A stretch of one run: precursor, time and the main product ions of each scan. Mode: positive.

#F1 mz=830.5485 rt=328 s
mz <- c(184.072, 298.109, 431.359, 550.338, 604.405, 605.406, 634.406, 644.419, 644.456, 645.439, 674.430, 685.466, 714.472, 772.545, 799.542, 812.647, 830.556)
int <- c(210, 8, 24, 31, 12, 185, 37, 16, 9, 81, 25, 58, 8, 53, 22, 9, 1000)

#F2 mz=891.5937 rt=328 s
mz <- c(219.174, 233.151, 363.180, 413.264, 503.283, 564.337, 614.513, 625.523, 711.540, 727.525, 743.449, 774.583, 799.496, 799.525, 799.558, 804.550, 804.578, 831.537)
int <- c(898, 222, 111, 107, 170, 498, 708, 350, 233, 425, 350, 389, 346, 659, 148, 1000, 149, 202)

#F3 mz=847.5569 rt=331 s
mz <- c(184.078, 219.176, 334.172, 401.183, 401.196, 468.200, 552.316, 552.341, 552.360, 606.273, 624.399, 630.303, 668.434, 770.514, 787.525, 830.528, 830.576, 847.561)
int <- c(57, 163, 47, 46, 70, 76, 77, 119, 71, 35, 47, 35, 48, 434, 847, 320, 108, 1000)

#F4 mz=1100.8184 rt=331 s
mz <- c(119.086, 429.371, 431.334, 431.360, 637.302, 637.324, 653.441, 653.499, 654.334, 670.437, 670.470, 711.546, 732.547, 754.546, 768.520, 815.467, 1052.806, 1083.773)
int <- c(44, 138, 40, 53, 160, 96, 1000, 65, 32, 33, 750, 118, 52, 35, 70, 54, 185, 84)

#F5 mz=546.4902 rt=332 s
mz <- c(98.979, 100.111, 184.071, 427.315, 503.350, 528.321, 528.349, 529.378, 546.495)
int <- c(131, 1000, 119, 243, 329, 135, 405, 911, 617)

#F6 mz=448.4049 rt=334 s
mz <- c(142.166, 149.023, 150.026, 164.085, 165.091, 166.095, 206.125, 220.153, 412.379, 430.376, 431.355)
int <- c(22, 46, 29, 28, 152, 57, 23, 26, 29, 1000, 100)

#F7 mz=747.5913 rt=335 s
mz <- c(184.074, 301.134, 465.343, 469.364, 491.360, 627.317, 627.345, 689.556, 689.574, 715.504, 729.591, 730.545, 742.553, 747.599)
int <- c(434, 11, 9, 28, 28, 16, 16, 93, 28, 33, 89, 119, 40, 1000)

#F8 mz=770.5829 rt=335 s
mz <- c(86.101, 125.006, 184.074, 185.077, 334.180, 469.364, 552.346, 711.412, 711.442, 735.509, 736.527, 752.551, 770.589)
int <- c(20, 26, 483, 118, 62, 29, 51, 128, 27, 18, 37, 65, 1000)

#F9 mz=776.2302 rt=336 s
mz <- c(184.074, 223.063, 266.998, 281.051, 297.081, 299.063, 341.019, 355.070, 359.030, 371.102, 429.091, 445.121, 503.107, 519.139, 730.536, 741.194, 754.530, 776.230)
int <- c(91, 64, 49, 117, 57, 46, 122, 374, 32, 372, 193, 222, 140, 60, 113, 147, 40, 1000)

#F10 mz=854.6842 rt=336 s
mz <- c(149.024, 167.034, 184.075, 261.151, 279.159, 391.283, 429.373, 447.341, 810.486, 854.684)
int <- c(187, 67, 20, 48, 83, 1000, 347, 23, 44, 82)

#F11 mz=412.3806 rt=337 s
mz <- c(114.093, 138.131, 149.023, 156.138, 174.147, 267.090, 297.279, 377.245, 383.278, 395.227, 412.378)
int <- c(37, 11, 16, 231, 15, 9, 118, 11, 6, 31, 1000)

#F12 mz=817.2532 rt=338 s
mz <- c(59.064, 184.077, 219.177, 220.183, 502.324, 730.541, 744.444, 752.521, 758.566, 785.968, 786.033, 786.492, 786.993, 787.013, 795.021, 802.550, 803.566, 817.254)
int <- c(163, 166, 155, 40, 118, 600, 88, 125, 119, 45, 60, 60, 132, 45, 243, 46, 107, 1000)

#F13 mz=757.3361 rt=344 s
mz <- c(125.001, 184.074, 185.078)
int <- c(42, 1000, 52)

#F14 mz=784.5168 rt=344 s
mz <- c(184.072, 185.076, 186.077, 203.140, 219.174, 595.469, 756.539, 766.540, 778.520, 782.037)
int <- c(331, 67, 83, 56, 1000, 118, 64, 35, 35, 35)

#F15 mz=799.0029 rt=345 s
mz <- c(125.002, 149.024, 167.033, 184.073, 279.167, 391.285, 394.925, 613.529, 738.556, 745.572, 758.567, 763.613, 780.577, 780.622, 781.575)
int <- c(64, 152, 148, 741, 58, 1000, 46, 28, 31, 94, 127, 127, 241, 32, 128)

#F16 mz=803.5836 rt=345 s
mz <- c(203.144, 219.175, 220.178, 221.181, 730.465, 786.532)
int <- c(21, 1000, 766, 187, 33, 317)

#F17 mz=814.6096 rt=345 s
mz <- c(184.074, 756.553)
int <- c(144, 1000)

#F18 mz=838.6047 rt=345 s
mz <- c(184.073, 578.516, 780.550, 838.601)
int <- c(132, 23, 1000, 171)

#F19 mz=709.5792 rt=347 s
mz <- c(184.074, 185.080, 186.080, 187.082, 496.513, 502.494, 520.523, 526.518, 648.434, 650.509, 692.569, 703.560, 707.296, 709.583)
int <- c(53, 6, 6, 7, 12, 15, 10, 190, 6, 306, 18, 15, 15, 1000)

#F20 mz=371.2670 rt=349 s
mz <- c(57.072, 86.101, 104.109, 118.919, 129.054, 136.930, 162.946, 180.956, 184.071, 184.080, 239.140, 240.039, 264.267, 267.004, 312.222, 354.339, 362.257, 371.266)
int <- c(16, 61, 34, 41, 29, 53, 316, 119, 31, 26, 46, 88, 149, 31, 11, 36, 417, 1000)

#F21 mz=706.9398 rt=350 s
mz <- c(125.001, 184.073, 185.076, 186.078, 187.080, 688.572, 704.320)
int <- c(31, 1000, 463, 395, 52, 53, 23)

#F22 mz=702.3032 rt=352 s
mz <- c(124.999, 184.075)
int <- c(23, 1000)

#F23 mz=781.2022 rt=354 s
mz <- c(125.000, 184.073)
int <- c(39, 1000)

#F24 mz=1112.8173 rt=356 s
mz <- c(184.073, 520.500, 703.580, 704.579, 706.533, 725.535, 725.572, 744.559, 756.557, 756.579, 780.557, 782.568, 783.549, 783.594, 806.572, 807.582, 844.616, 1112.832)
int <- c(173, 74, 908, 233, 43, 104, 106, 143, 31, 98, 43, 791, 68, 151, 37, 46, 37, 1000)

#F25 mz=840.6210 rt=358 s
mz <- c(184.073, 782.567, 840.616)
int <- c(136, 1000, 203)

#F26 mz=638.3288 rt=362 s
mz <- c(223.051, 279.109, 377.099, 433.154, 453.117, 453.134, 509.191, 565.246, 621.309)
int <- c(51, 44, 21, 22, 50, 25, 202, 193, 1000)

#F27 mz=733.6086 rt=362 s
mz <- c(125.000, 184.074, 185.076, 731.197)
int <- c(40, 1000, 290, 64)

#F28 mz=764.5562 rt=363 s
mz <- c(184.073, 337.273, 579.534, 623.502, 706.536, 764.549)
int <- c(146, 31, 26, 470, 11, 1000)

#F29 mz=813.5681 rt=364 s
mz <- c(184.077, 341.304, 342.308, 478.330, 550.337, 624.506, 627.535, 628.536, 630.523, 754.504)
int <- c(25, 72, 62, 55, 22, 22, 215, 1000, 29, 43)

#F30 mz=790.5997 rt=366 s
mz <- c(184.074, 369.351, 404.390, 649.520, 732.550)
int <- c(186, 259, 87, 53, 1000)

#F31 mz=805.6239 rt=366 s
mz <- c(184.073, 415.210, 600.504, 622.484, 732.547, 745.478, 746.482, 782.556, 787.606, 805.619)
int <- c(330, 12, 7, 39, 9, 7, 50, 23, 17, 1000)

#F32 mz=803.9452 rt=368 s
mz <- c(184.074, 185.077, 413.264, 603.533, 782.569, 783.572, 784.575)
int <- c(638, 55, 134, 22, 1000, 867, 24)

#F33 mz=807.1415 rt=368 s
mz <- c(86.098, 125.001, 184.074, 803.979)
int <- c(28, 56, 1000, 42)

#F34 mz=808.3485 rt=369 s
mz <- c(125.001, 184.074, 185.077, 186.078)
int <- c(42, 1000, 156, 22)

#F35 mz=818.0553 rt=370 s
mz <- c(184.074, 185.074, 645.476, 758.562, 759.571, 769.490, 782.568, 783.566, 784.551, 784.583, 785.596, 806.564, 807.560, 807.585, 808.577, 809.579, 810.595, 811.600)
int <- c(421, 68, 45, 74, 1000, 96, 73, 49, 36, 75, 42, 137, 86, 102, 126, 111, 35, 58)

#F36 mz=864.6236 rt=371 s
mz <- c(184.074, 522.514, 526.323, 540.531, 608.329, 627.540, 628.552, 804.540, 806.569, 847.531, 864.633)
int <- c(124, 65, 105, 113, 29, 39, 24, 41, 1000, 43, 114)

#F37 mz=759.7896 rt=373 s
mz <- c(86.098, 125.000, 184.073, 184.850, 184.865, 184.962, 185.075, 496.338, 497.341, 503.330, 576.503, 757.133)
int <- c(43, 110, 1000, 46, 24, 71, 401, 37, 48, 22, 32, 203)

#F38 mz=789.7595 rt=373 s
mz <- c(184.075, 478.243, 478.325, 496.348, 502.327, 526.327, 526.351, 575.498, 599.501, 604.534, 606.510, 661.429, 737.452, 759.566, 772.510, 782.568, 784.581, 787.075)
int <- c(410, 59, 758, 77, 438, 416, 113, 209, 171, 141, 91, 329, 160, 112, 139, 1000, 67, 90)

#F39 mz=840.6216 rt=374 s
mz <- c(184.074, 782.566, 840.629)
int <- c(167, 1000, 66)

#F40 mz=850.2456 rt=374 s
mz <- c(223.069, 266.996, 281.051, 297.084, 299.062, 341.017, 353.933, 355.069, 371.100, 415.034, 429.091, 445.118, 503.113, 519.147, 577.123, 593.151, 815.207, 850.250)
int <- c(43, 57, 151, 39, 49, 147, 18, 587, 439, 68, 190, 259, 91, 86, 26, 21, 102, 1000)

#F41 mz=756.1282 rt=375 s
mz <- c(125.000, 184.073, 737.580)
int <- c(67, 1000, 123)

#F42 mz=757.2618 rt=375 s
mz <- c(86.097, 125.001, 184.074, 185.073)
int <- c(33, 121, 1000, 61)

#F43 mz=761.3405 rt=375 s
mz <- c(86.098, 125.000, 184.073, 185.077, 186.077, 758.572)
int <- c(28, 53, 1000, 289, 140, 24)

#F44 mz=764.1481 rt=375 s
mz <- c(184.073, 185.076, 186.076, 187.077, 188.082, 239.234, 579.534, 623.496)
int <- c(282, 94, 210, 60, 46, 21, 221, 1000)

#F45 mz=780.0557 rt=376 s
mz <- c(184.073, 185.076, 758.565, 759.572, 760.573)
int <- c(484, 44, 856, 1000, 294)

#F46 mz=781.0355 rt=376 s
mz <- c(125.002, 146.982, 184.072, 185.074, 185.089, 186.079, 575.496, 597.480, 721.473, 758.565, 758.603, 759.577, 760.571, 761.576, 778.076, 781.030)
int <- c(31, 70, 895, 112, 23, 66, 92, 361, 365, 410, 96, 968, 1000, 404, 89, 30)

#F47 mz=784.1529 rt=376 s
mz <- c(86.098, 125.000, 184.073, 185.076, 781.052)
int <- c(26, 50, 1000, 202, 31)

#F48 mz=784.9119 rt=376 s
mz <- c(125.000, 184.073, 185.076, 186.078, 782.052)
int <- c(46, 1000, 383, 149, 61)

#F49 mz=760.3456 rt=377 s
mz <- c(86.098, 125.000, 184.073, 185.076, 186.077)
int <- c(24, 50, 1000, 213, 33)

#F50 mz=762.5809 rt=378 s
mz <- c(184.073, 185.076, 186.077, 187.081, 762.579)
int <- c(149, 69, 71, 17, 1000)

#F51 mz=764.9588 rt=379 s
mz <- c(579.533, 623.502)
int <- c(1000, 994)

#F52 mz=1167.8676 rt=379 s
mz <- c(184.073, 758.566, 759.568, 760.573, 761.574, 782.562, 783.568, 784.580, 785.584)
int <- c(93, 1000, 602, 141, 26, 111, 138, 498, 220)

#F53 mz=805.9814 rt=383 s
mz <- c(184.074, 185.077, 579.531, 747.573, 758.571, 759.578, 783.572, 784.583, 785.587, 786.598)
int <- c(610, 45, 42, 23, 32, 29, 20, 1000, 980, 63)

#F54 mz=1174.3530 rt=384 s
mz <- c(184.074, 746.567, 747.574, 758.565, 759.579, 760.575, 780.553, 782.568, 783.575, 784.583, 785.586, 786.591, 806.569, 808.587, 809.597, 830.542, 1174.345)
int <- c(93, 437, 65, 246, 56, 37, 96, 134, 24, 1000, 96, 25, 208, 160, 83, 26, 261)

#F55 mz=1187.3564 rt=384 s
mz <- c(184.072, 746.567, 747.573, 758.567, 759.572, 772.596, 782.566, 784.582, 785.590, 786.592, 796.573, 797.584, 806.564, 807.575, 808.585, 809.582, 810.586, 1187.352)
int <- c(148, 200, 215, 292, 66, 85, 231, 1000, 381, 89, 54, 58, 459, 112, 826, 243, 83, 396)

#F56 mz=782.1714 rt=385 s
mz <- c(86.101, 125.000, 184.073, 185.076, 758.573, 759.570, 760.575, 761.571, 762.579, 762.611)
int <- c(21, 29, 1000, 68, 76, 261, 307, 178, 80, 47)

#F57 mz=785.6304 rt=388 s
mz <- c(86.098, 125.000, 184.073, 184.963, 185.076, 496.338, 497.342, 602.523, 783.065)
int <- c(36, 82, 1000, 51, 368, 22, 26, 23, 181)

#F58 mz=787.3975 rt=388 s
mz <- c(125.000, 184.074, 185.076, 186.078, 772.584, 784.584, 785.585)
int <- c(43, 1000, 263, 108, 816, 883, 91)

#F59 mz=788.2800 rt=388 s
mz <- c(86.098, 124.999, 184.074, 185.077, 186.077, 187.081, 772.584, 773.590, 774.591, 784.582, 785.589, 786.587)
int <- c(25, 34, 1000, 329, 241, 44, 287, 485, 254, 381, 514, 286)

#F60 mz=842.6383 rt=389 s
mz <- c(184.072, 784.580, 842.630)
int <- c(141, 1000, 199)

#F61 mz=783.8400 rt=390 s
mz <- c(125.000, 184.074, 185.076, 766.565, 781.049)
int <- c(22, 1000, 129, 22, 27)

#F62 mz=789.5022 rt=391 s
mz <- c(184.074, 185.078, 186.079, 187.079, 606.490, 730.493, 731.604, 758.572, 759.578, 772.588, 773.596, 774.575, 775.601, 784.567, 785.583, 785.612, 786.567, 786.615)
int <- c(1000, 274, 417, 146, 160, 566, 327, 144, 264, 231, 171, 146, 357, 159, 465, 177, 364, 240)

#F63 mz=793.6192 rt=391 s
mz <- c(184.073, 185.077, 652.533, 784.583, 785.585)
int <- c(478, 47, 24, 1000, 668)

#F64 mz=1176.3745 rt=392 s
mz <- c(184.073, 742.578, 758.570, 759.585, 766.567, 767.573, 768.585, 772.587, 783.564, 784.580, 785.586, 786.590, 796.578, 808.579, 809.589, 810.598)
int <- c(74, 21, 28, 31, 151, 105, 35, 26, 22, 1000, 136, 33, 20, 42, 42, 33)

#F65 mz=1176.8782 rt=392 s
mz <- c(184.073, 734.569, 742.563, 766.572, 767.573, 768.584, 772.585, 773.582, 784.581, 785.583, 786.577, 786.602, 796.594, 808.571, 809.581, 810.594, 811.606)
int <- c(107, 31, 24, 63, 101, 47, 51, 25, 1000, 506, 30, 33, 21, 39, 34, 56, 29)

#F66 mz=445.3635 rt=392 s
mz <- c(95.088, 137.065, 151.078, 181.081, 181.093, 207.144, 292.300, 376.274, 385.282, 403.359, 417.365, 445.368)
int <- c(44, 105, 264, 40, 20, 65, 26, 29, 353, 120, 306, 1000)

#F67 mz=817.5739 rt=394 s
mz <- c(184.075, 185.077, 529.335, 628.524, 632.565, 676.527, 757.541, 758.575, 759.578, 784.577, 784.604, 806.570, 808.584, 809.588, 810.581, 810.605, 810.628, 811.598)
int <- c(1000, 118, 50, 41, 127, 44, 94, 51, 179, 39, 38, 37, 996, 580, 43, 52, 38, 52)

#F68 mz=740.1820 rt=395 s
mz <- c(184.065, 184.073, 184.078, 186.077, 556.551, 598.518)
int <- c(85, 85, 284, 43, 371, 1000)

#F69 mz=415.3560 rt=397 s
mz <- c(151.076, 159.087, 177.095, 187.111, 191.109, 205.113, 205.126, 205.145, 398.309, 415.357)
int <- c(365, 86, 405, 130, 94, 58, 117, 19, 109, 1000)

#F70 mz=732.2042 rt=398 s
mz <- c(125.000, 184.073, 713.592)
int <- c(34, 1000, 24)

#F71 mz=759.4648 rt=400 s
mz <- c(125.002, 184.073, 185.077, 186.078)
int <- c(31, 1000, 158, 27)

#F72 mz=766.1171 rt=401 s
mz <- c(184.073, 185.077, 186.079, 187.082, 253.264, 341.295, 579.535, 580.541, 624.563, 625.515, 760.579, 763.133, 763.593)
int <- c(1000, 522, 439, 179, 36, 30, 186, 750, 122, 929, 81, 36, 158)

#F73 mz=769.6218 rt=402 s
mz <- c(184.074, 185.077, 760.583, 761.587)
int <- c(458, 57, 1000, 757)

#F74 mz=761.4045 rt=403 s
mz <- c(86.098, 125.000, 184.073, 185.076, 759.133)
int <- c(22, 53, 1000, 101, 28)

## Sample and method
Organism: Homo sapiens
Clinical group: metabolic syndrome
Time: visit 4
Material: plasma
Study: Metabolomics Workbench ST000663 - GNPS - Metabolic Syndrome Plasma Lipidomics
